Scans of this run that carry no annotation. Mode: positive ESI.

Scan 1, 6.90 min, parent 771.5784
BEGIN PEAKS
m/z 184.073; int 63
m/z 185.075; int 7
m/z 599.496; int 10
m/z 723.493; int 14
m/z 760.584; int 100
m/z 761.585; int 13
m/z 762.590; int 4
END PEAKS

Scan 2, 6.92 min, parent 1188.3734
BEGIN PEAKS
m/z 184.073; int 12
m/z 599.497; int 3
m/z 673.502; int 3
m/z 723.493; int 5
m/z 760.583; int 75
m/z 761.589; int 10
m/z 782.570; int 100
m/z 783.565; int 13
m/z 797.518; int 4
m/z 834.596; int 42
m/z 835.605; int 4
m/z 856.587; int 76
m/z 857.599; int 7
m/z 1188.367; int 71
END PEAKS

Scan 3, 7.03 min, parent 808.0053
BEGIN PEAKS
m/z 184.072; int 65
m/z 185.076; int 9
m/z 625.513; int 9
m/z 749.506; int 13
m/z 786.597; int 66
m/z 787.600; int 100
m/z 788.607; int 37
END PEAKS

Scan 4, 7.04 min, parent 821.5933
BEGIN PEAKS
m/z 124.999; int 3
m/z 184.073; int 100
m/z 185.078; int 13
m/z 649.518; int 12
m/z 680.563; int 6
m/z 734.554; int 6
m/z 773.502; int 10
m/z 774.510; int 4
m/z 786.591; int 9
m/z 787.614; int 10
m/z 797.517; int 3
m/z 808.572; int 8
m/z 809.586; int 9
m/z 810.596; int 58
m/z 811.603; int 17
m/z 812.607; int 4
m/z 813.608; int 6
m/z 815.626; int 3
END PEAKS

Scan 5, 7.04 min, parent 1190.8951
BEGIN PEAKS
m/z 184.072; int 9
m/z 625.517; int 4
m/z 626.516; int 4
m/z 749.504; int 7
m/z 750.512; int 4
m/z 786.597; int 97
m/z 787.599; int 37
m/z 808.579; int 100
m/z 809.583; int 49
m/z 810.591; int 22
m/z 811.594; int 3
m/z 1190.879; int 49
END PEAKS

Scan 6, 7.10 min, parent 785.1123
BEGIN PEAKS
m/z 184.073; int 100
m/z 185.075; int 7
m/z 599.499; int 3
m/z 626.521; int 4
m/z 760.582; int 25
m/z 761.587; int 18
m/z 782.558; int 19
m/z 783.571; int 21
END PEAKS

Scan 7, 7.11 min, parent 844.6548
BEGIN PEAKS
m/z 184.073; int 11
m/z 786.600; int 100
m/z 844.648; int 23
END PEAKS

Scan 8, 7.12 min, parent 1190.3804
BEGIN PEAKS
m/z 184.073; int 5
m/z 625.514; int 4
m/z 749.486; int 4
m/z 786.601; int 71
m/z 787.600; int 8
m/z 808.582; int 100
m/z 809.583; int 8
m/z 1190.384; int 38
END PEAKS

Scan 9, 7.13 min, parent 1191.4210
BEGIN PEAKS
m/z 184.073; int 10
m/z 639.640; int 4
m/z 749.499; int 6
m/z 750.519; int 4
m/z 786.596; int 100
m/z 787.604; int 42
m/z 788.609; int 10
m/z 808.581; int 54
m/z 809.586; int 48
m/z 810.595; int 36
m/z 811.608; int 4
END PEAKS

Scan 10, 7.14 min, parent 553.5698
BEGIN PEAKS
m/z 252.268; int 8
m/z 253.272; int 8
m/z 264.268; int 64
m/z 265.272; int 66
m/z 282.279; int 11
m/z 283.282; int 12
m/z 505.518; int 7
m/z 517.517; int 23
m/z 535.526; int 100
END PEAKS

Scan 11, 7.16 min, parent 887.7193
BEGIN PEAKS
m/z 184.073; int 14
m/z 786.599; int 100
m/z 787.602; int 16
m/z 788.607; int 8
m/z 887.707; int 6
END PEAKS

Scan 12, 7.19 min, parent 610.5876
BEGIN PEAKS
m/z 59.063; int 16
m/z 261.223; int 2
m/z 263.228; int 1
m/z 264.266; int 2
m/z 283.260; int 3
m/z 313.269; int 5
m/z 314.276; int 9
m/z 315.282; int 6
m/z 335.261; int 3
m/z 336.260; int 8
m/z 337.266; int 4
m/z 369.351; int 9
m/z 534.524; int 4
m/z 574.489; int 2
m/z 575.492; int 25
m/z 593.500; int 11
m/z 605.314; int 2
m/z 610.584; int 100
END PEAKS

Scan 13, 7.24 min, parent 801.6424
BEGIN PEAKS
m/z 184.073; int 18
m/z 185.076; int 1
m/z 219.174; int 5
m/z 339.286; int 1
m/z 621.598; int 1
m/z 660.545; int 1
m/z 741.488; int 1
m/z 741.531; int 1
m/z 741.561; int 1
m/z 757.516; int 1
m/z 758.517; int 4
m/z 784.537; int 1
m/z 786.592; int 2
m/z 792.597; int 1
m/z 793.600; int 1
m/z 793.631; int 1
m/z 794.604; int 3
m/z 801.632; int 100
END PEAKS

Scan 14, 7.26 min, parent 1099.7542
BEGIN PEAKS
m/z 184.072; int 7
m/z 749.517; int 8
m/z 760.578; int 6
m/z 781.611; int 4
m/z 782.558; int 14
m/z 786.597; int 85
m/z 787.578; int 4
m/z 788.602; int 6
m/z 797.127; int 4
m/z 797.583; int 26
m/z 798.097; int 4
m/z 808.578; int 100
m/z 811.597; int 6
m/z 812.599; int 10
m/z 812.628; int 5
m/z 834.588; int 5
m/z 834.606; int 4
m/z 1099.759; int 4
END PEAKS

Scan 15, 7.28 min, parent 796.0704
BEGIN PEAKS
m/z 184.073; int 100
m/z 185.076; int 5
m/z 655.564; int 5
END PEAKS

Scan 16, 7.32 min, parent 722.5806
BEGIN PEAKS
m/z 579.534; int 11
m/z 580.537; int 16
m/z 581.540; int 100
END PEAKS

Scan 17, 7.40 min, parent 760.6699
BEGIN PEAKS
m/z 125.000; int 3
m/z 184.073; int 100
m/z 185.076; int 27
m/z 742.628; int 8
m/z 758.202; int 4
END PEAKS

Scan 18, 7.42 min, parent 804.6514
BEGIN PEAKS
m/z 184.073; int 13
m/z 361.274; int 4
m/z 444.322; int 4
m/z 663.566; int 3
m/z 746.603; int 100
END PEAKS

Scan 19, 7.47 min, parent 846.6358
BEGIN PEAKS
m/z 184.073; int 21
m/z 661.609; int 4
m/z 763.603; int 3
m/z 788.612; int 71
m/z 846.635; int 100
END PEAKS

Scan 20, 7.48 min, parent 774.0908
BEGIN PEAKS
m/z 146.985; int 3
m/z 184.073; int 79
m/z 185.078; int 6
m/z 579.532; int 3
m/z 580.533; int 5
m/z 601.520; int 10
m/z 602.521; int 7
m/z 632.570; int 6
m/z 725.502; int 15
m/z 726.506; int 13
m/z 762.599; int 100
m/z 763.603; int 92
m/z 764.599; int 5
m/z 774.083; int 48
END PEAKS

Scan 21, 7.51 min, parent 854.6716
BEGIN PEAKS
m/z 184.072; int 10
m/z 796.616; int 100
m/z 854.670; int 20
END PEAKS

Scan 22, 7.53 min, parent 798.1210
BEGIN PEAKS
m/z 184.073; int 100
m/z 185.076; int 13
m/z 601.518; int 3
m/z 624.567; int 5
m/z 627.531; int 5
m/z 650.589; int 5
m/z 725.508; int 7
m/z 748.563; int 9
m/z 751.522; int 6
m/z 762.597; int 32
m/z 774.571; int 7
m/z 784.580; int 52
m/z 785.586; int 17
m/z 785.650; int 25
m/z 786.616; int 9
m/z 788.615; int 53
m/z 789.617; int 30
m/z 790.622; int 15
END PEAKS

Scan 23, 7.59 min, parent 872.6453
BEGIN PEAKS
m/z 184.073; int 12
m/z 309.280; int 1
m/z 687.633; int 1
m/z 785.648; int 2
m/z 788.622; int 1
m/z 789.619; int 4
m/z 812.615; int 1
m/z 813.573; int 1
m/z 814.632; int 17
m/z 872.651; int 100
END PEAKS

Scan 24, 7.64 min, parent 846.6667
BEGIN PEAKS
m/z 184.073; int 13
m/z 788.613; int 100
END PEAKS

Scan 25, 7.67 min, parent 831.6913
BEGIN PEAKS
m/z 184.073; int 25
m/z 773.646; int 14
m/z 831.692; int 100
END PEAKS

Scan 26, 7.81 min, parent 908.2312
BEGIN PEAKS
m/z 281.048; int 8
m/z 297.082; int 5
m/z 341.012; int 8
m/z 355.069; int 23
m/z 371.081; int 4
m/z 371.105; int 23
m/z 429.089; int 15
m/z 445.118; int 22
m/z 810.588; int 8
m/z 822.642; int 4
m/z 822.664; int 5
m/z 823.700; int 8
m/z 848.562; int 5
m/z 849.628; int 5
m/z 849.667; int 11
m/z 850.628; int 7
m/z 850.662; int 11
m/z 908.240; int 100
END PEAKS

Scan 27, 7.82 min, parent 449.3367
BEGIN PEAKS
m/z 59.063; int 65
m/z 162.948; int 2
m/z 262.253; int 3
m/z 410.308; int 6
m/z 410.802; int 2
m/z 419.311; int 33
m/z 419.816; int 2
m/z 449.338; int 100
END PEAKS

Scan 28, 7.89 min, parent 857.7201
BEGIN PEAKS
m/z 184.073; int 20
m/z 385.268; int 3
m/z 716.609; int 3
m/z 799.662; int 100
m/z 813.688; int 5
m/z 857.716; int 16
END PEAKS

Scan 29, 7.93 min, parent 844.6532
BEGIN PEAKS
m/z 184.072; int 12
m/z 785.542; int 9
m/z 786.595; int 100
END PEAKS

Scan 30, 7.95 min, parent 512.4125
BEGIN PEAKS
m/z 89.061; int 3
m/z 133.085; int 15
m/z 177.113; int 6
m/z 327.204; int 54
m/z 495.374; int 6
m/z 495.399; int 5
m/z 512.414; int 100
END PEAKS

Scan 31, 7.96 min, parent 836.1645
BEGIN PEAKS
m/z 652.601; int 76
m/z 653.602; int 36
m/z 776.590; int 100
m/z 777.594; int 71
m/z 836.164; int 9
END PEAKS

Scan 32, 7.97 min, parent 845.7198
BEGIN PEAKS
m/z 184.073; int 18
m/z 787.665; int 100
m/z 845.716; int 16
END PEAKS

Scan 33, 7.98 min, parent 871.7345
BEGIN PEAKS
m/z 184.073; int 16
m/z 813.681; int 100
m/z 871.732; int 14
END PEAKS

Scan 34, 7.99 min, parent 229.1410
BEGIN PEAKS
m/z 54.941; int 5
m/z 55.056; int 5
m/z 127.965; int 36
m/z 129.065; int 57
m/z 187.995; int 34
m/z 211.124; int 18
m/z 229.139; int 100
END PEAKS

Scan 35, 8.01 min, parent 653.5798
BEGIN PEAKS
m/z 59.064; int 35
m/z 236.240; int 8
m/z 246.227; int 7
m/z 263.235; int 7
m/z 264.230; int 11
m/z 339.301; int 9
m/z 355.283; int 71
m/z 356.287; int 72
m/z 379.286; int 53
m/z 380.286; int 100
m/z 435.347; int 5
m/z 436.350; int 18
m/z 464.380; int 4
m/z 492.404; int 5
m/z 520.439; int 19
m/z 548.465; int 9
m/z 575.499; int 9
m/z 576.503; int 94
END PEAKS

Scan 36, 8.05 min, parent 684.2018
BEGIN PEAKS
m/z 73.052; int 1
m/z 147.064; int 1
m/z 207.038; int 3
m/z 221.084; int 5
m/z 266.998; int 2
m/z 281.050; int 4
m/z 324.994; int 1
m/z 341.018; int 23
m/z 355.067; int 14
m/z 371.113; int 1
m/z 429.090; int 29
m/z 489.060; int 1
m/z 563.085; int 3
m/z 684.198; int 100
END PEAKS

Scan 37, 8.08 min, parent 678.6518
BEGIN PEAKS
m/z 59.064; int 11
m/z 261.219; int 6
m/z 263.239; int 5
m/z 379.283; int 100
m/z 381.297; int 97
m/z 383.315; int 52
m/z 461.361; int 39
m/z 489.399; int 6
m/z 517.422; int 44
m/z 580.540; int 3
m/z 601.514; int 65
m/z 602.599; int 3
m/z 643.524; int 9
m/z 661.537; int 29
END PEAKS

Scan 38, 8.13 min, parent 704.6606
BEGIN PEAKS
m/z 59.064; int 13
m/z 124.997; int 2
m/z 184.072; int 45
m/z 185.074; int 9
m/z 335.224; int 2
m/z 369.356; int 2
m/z 370.356; int 5
m/z 603.528; int 2
m/z 628.595; int 4
m/z 646.589; int 3
m/z 669.569; int 2
m/z 687.629; int 2
m/z 704.662; int 100
END PEAKS

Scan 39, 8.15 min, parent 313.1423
BEGIN PEAKS
m/z 65.040; int 3
m/z 91.056; int 81
m/z 149.023; int 100
m/z 205.088; int 29
m/z 239.079; int 6
m/z 254.144; int 4
END PEAKS

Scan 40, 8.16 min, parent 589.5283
BEGIN PEAKS
m/z 59.063; int 31
m/z 589.525; int 100
END PEAKS

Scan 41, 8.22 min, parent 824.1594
BEGIN PEAKS
m/z 184.073; int 32
m/z 640.599; int 55
m/z 641.602; int 31
m/z 764.587; int 100
m/z 765.589; int 80
m/z 811.654; int 8
m/z 812.670; int 4
m/z 813.688; int 4
m/z 824.161; int 23
END PEAKS

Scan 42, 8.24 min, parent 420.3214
BEGIN PEAKS
m/z 149.021; int 5
m/z 162.945; int 9
m/z 184.074; int 6
m/z 264.270; int 15
m/z 313.009; int 9
m/z 325.040; int 31
m/z 343.053; int 6
m/z 355.092; int 4
m/z 360.177; int 4
m/z 367.338; int 11
m/z 385.346; int 7
m/z 385.356; int 4
m/z 399.784; int 11
m/z 403.227; int 4
m/z 403.353; int 6
m/z 411.301; int 8
m/z 411.316; int 11
m/z 420.317; int 100
END PEAKS

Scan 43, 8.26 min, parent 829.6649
BEGIN PEAKS
m/z 184.073; int 19
m/z 185.078; int 4
m/z 631.618; int 6
m/z 640.594; int 9
m/z 649.637; int 4
m/z 652.588; int 8
m/z 764.590; int 21
m/z 776.589; int 19
m/z 811.689; int 12
m/z 823.662; int 100
m/z 824.663; int 14
END PEAKS

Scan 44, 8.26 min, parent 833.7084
BEGIN PEAKS
m/z 184.073; int 17
m/z 385.274; int 4
m/z 386.276; int 4
m/z 448.357; int 3
m/z 449.354; int 3
m/z 520.451; int 1
m/z 598.482; int 1
m/z 650.518; int 1
m/z 650.575; int 2
m/z 692.607; int 3
m/z 774.517; int 2
m/z 774.567; int 3
m/z 775.639; int 1
m/z 798.671; int 5
m/z 815.620; int 1
m/z 833.702; int 100
END PEAKS

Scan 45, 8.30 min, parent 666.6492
BEGIN PEAKS
m/z 263.256; int 10
m/z 264.260; int 8
m/z 311.294; int 100
m/z 367.288; int 6
m/z 369.300; int 24
m/z 369.352; int 17
m/z 370.354; int 6
m/z 393.301; int 13
m/z 534.521; int 14
m/z 551.503; int 11
m/z 575.502; int 8
m/z 589.580; int 10
m/z 590.576; int 7
m/z 630.610; int 10
m/z 631.522; int 19
m/z 631.551; int 24
m/z 648.629; int 49
m/z 649.557; int 16
END PEAKS

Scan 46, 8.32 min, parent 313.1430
BEGIN PEAKS
m/z 65.040; int 6
m/z 91.056; int 74
m/z 149.024; int 100
m/z 205.088; int 30
m/z 239.070; int 3
m/z 313.142; int 27
END PEAKS

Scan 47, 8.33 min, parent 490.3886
BEGIN PEAKS
m/z 55.061; int 2
m/z 83.085; int 6
m/z 100.113; int 62
m/z 149.023; int 2
m/z 391.285; int 9
m/z 490.387; int 100
END PEAKS

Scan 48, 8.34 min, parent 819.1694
BEGIN PEAKS
m/z 59.061; int 7
m/z 184.073; int 64
m/z 223.087; int 7
m/z 633.589; int 6
m/z 760.584; int 17
m/z 761.589; int 8
m/z 764.588; int 37
m/z 765.585; int 8
m/z 776.603; int 10
m/z 777.597; int 8
m/z 801.688; int 73
m/z 802.691; int 45
m/z 809.616; int 5
m/z 813.683; int 43
m/z 813.715; int 10
m/z 814.666; int 17
m/z 814.696; int 40
m/z 819.158; int 100
END PEAKS

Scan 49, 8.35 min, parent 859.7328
BEGIN PEAKS
m/z 184.073; int 15
m/z 801.680; int 100
m/z 824.669; int 4
END PEAKS

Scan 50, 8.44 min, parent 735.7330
BEGIN PEAKS
m/z 88.113; int 30
m/z 184.072; int 2
m/z 264.268; int 4
m/z 612.602; int 2
m/z 630.617; int 26
m/z 648.626; int 12
m/z 735.733; int 100
END PEAKS

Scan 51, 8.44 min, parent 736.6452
BEGIN PEAKS
m/z 74.098; int 6
m/z 88.113; int 100
m/z 89.115; int 13
m/z 184.071; int 5
m/z 264.269; int 15
m/z 265.270; int 8
m/z 369.348; int 3
m/z 431.289; int 7
m/z 601.610; int 5
m/z 613.605; int 7
m/z 630.620; int 15
m/z 630.651; int 4
m/z 631.620; int 98
m/z 648.623; int 3
m/z 649.634; int 33
m/z 701.581; int 18
m/z 719.577; int 8
END PEAKS

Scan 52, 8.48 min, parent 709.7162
BEGIN PEAKS
m/z 59.064; int 2
m/z 88.114; int 21
m/z 236.237; int 4
m/z 264.261; int 2
m/z 264.275; int 1
m/z 282.288; int 1
m/z 586.589; int 3
m/z 604.603; int 23
m/z 619.512; int 1
m/z 622.609; int 11
m/z 632.628; int 4
m/z 633.628; int 1
m/z 692.576; int 1
m/z 707.456; int 3
m/z 709.713; int 100
END PEAKS

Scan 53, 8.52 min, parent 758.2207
BEGIN PEAKS
m/z 147.064; int 2
m/z 184.072; int 18
m/z 207.031; int 2
m/z 221.083; int 4
m/z 266.998; int 1
m/z 281.050; int 12
m/z 282.280; int 1
m/z 326.966; int 1
m/z 341.015; int 6
m/z 355.069; int 5
m/z 415.033; int 4
m/z 415.049; int 1
m/z 429.086; int 7
m/z 445.113; int 1
m/z 503.107; int 11
m/z 741.193; int 1
m/z 741.527; int 1
m/z 758.219; int 100
END PEAKS

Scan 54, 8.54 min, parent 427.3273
BEGIN PEAKS
m/z 86.095; int 3
m/z 118.921; int 2
m/z 121.100; int 1
m/z 139.108; int 1
m/z 139.119; int 1
m/z 162.948; int 16
m/z 165.096; int 2
m/z 222.017; int 1
m/z 222.025; int 5
m/z 264.260; int 2
m/z 264.275; int 5
m/z 392.354; int 1
m/z 418.320; int 27
m/z 427.327; int 100
END PEAKS

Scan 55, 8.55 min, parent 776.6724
BEGIN PEAKS
m/z 86.100; int 5
m/z 88.113; int 28
m/z 184.074; int 100
m/z 385.263; int 12
m/z 591.337; int 26
m/z 635.657; int 7
m/z 718.568; int 6
END PEAKS

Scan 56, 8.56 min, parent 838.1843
BEGIN PEAKS
m/z 614.625; int 3
m/z 654.613; int 70
m/z 655.615; int 47
m/z 778.608; int 100
m/z 779.609; int 89
m/z 838.182; int 30
END PEAKS

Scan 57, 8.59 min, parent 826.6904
BEGIN PEAKS
m/z 184.072; int 32
m/z 264.268; int 3
m/z 646.647; int 6
m/z 654.613; int 16
m/z 778.606; int 27
m/z 808.701; int 15
m/z 815.699; int 100
m/z 816.706; int 9
END PEAKS

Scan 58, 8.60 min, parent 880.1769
BEGIN PEAKS
m/z 184.072; int 47
m/z 185.075; int 7
m/z 654.615; int 7
m/z 756.554; int 8
m/z 757.566; int 4
m/z 778.589; int 7
m/z 778.610; int 10
m/z 779.617; int 9
m/z 781.640; int 3
m/z 835.666; int 8
m/z 837.678; int 100
m/z 838.683; int 14
END PEAKS

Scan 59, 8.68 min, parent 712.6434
BEGIN PEAKS
m/z 74.099; int 18
m/z 88.115; int 1
m/z 621.635; int 1
m/z 645.576; int 1
m/z 710.343; int 1
m/z 712.647; int 100
END PEAKS

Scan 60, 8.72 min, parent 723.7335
BEGIN PEAKS
m/z 59.063; int 100
m/z 88.113; int 28
m/z 355.185; int 4
m/z 369.352; int 54
m/z 370.355; int 68
m/z 608.569; int 4
m/z 618.616; int 19
m/z 624.629; int 4
m/z 636.627; int 5
m/z 688.575; int 10
m/z 706.509; int 5
m/z 706.583; int 5
m/z 723.730; int 76
END PEAKS

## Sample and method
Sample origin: Homo sapiens
Clinical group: Sudden Infant Death Syndrome
Material: postmortem serum
Method: positive mode
Project: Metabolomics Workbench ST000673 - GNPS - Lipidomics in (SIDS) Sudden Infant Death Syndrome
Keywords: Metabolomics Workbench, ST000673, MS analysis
